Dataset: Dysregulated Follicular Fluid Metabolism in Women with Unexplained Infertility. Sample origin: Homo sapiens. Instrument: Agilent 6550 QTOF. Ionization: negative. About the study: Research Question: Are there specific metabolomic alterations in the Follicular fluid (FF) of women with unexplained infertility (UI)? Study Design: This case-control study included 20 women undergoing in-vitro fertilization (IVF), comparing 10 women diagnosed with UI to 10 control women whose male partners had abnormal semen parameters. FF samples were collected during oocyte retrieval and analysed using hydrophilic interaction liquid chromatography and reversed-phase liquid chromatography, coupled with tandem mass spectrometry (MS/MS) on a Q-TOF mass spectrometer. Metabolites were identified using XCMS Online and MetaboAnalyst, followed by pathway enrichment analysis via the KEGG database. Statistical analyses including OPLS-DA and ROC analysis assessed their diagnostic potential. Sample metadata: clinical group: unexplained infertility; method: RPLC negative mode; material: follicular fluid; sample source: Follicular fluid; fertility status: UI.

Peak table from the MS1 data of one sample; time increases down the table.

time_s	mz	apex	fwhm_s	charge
717	394.9968	3.5e3	16	-
717	226.9944	2.7e3	12	-
717	831.6556	2.5e3	47	-
717	910.6409	1.9e3	18	-
717	188.9987	1.6e3	22	-
720	886.6415	1.7e3	26	-
722	278.9889	4.0e3	32	-
722	193.0864	2.7e3	300	-
722	255.0060	2.7e3	22	-
722	789.0220	2.4e3	38	-
722	132.9904	2.3e3	13	-
722	195.0049	1.4e3	9	-
723	964.7736	2.8e3	18	1
723	128.0346	2.7e3	25	-
723	244.9934	2.7e3	24	-
723	196.9960	2.1e3	26	-
723	546.8420	1.4e3	16	-
726	292.9869	3.6e3	29	-
726	332.9956	3.0e3	38	-
726	327.0001	3.0e3	22	-
726	510.8834	1.6e3	16	-
729	320.9972	3.0e3	35	-
729	279.0054	2.5e3	19	-
729	825.6318	2.2e3	64	-
729	992.8023	1.7e3	11	-
729	271.0188	1.7e3	19	-
732	858.6746	3.6e3	44	-
734	272.9983	3.3e3	27	-
734	945.0181	1.8e3	39	-
734	903.5914	1.6e3	35	-
734	294.1803	1.4e3	14	-
736	278.9931	3.5e3	18	-
736	912.6567	2.7e3	50	1
739	861.6603	3.7e3	91	1
743	785.6537	2.3e3	63	-
749	865.6633	2.2e3	81	-
749	738.5382	1.7e3	23	-
752	859.6836	3.1e3	72	-
752	742.5398	1.9e3	40	-
752	914.6657	1.9e3	37	-
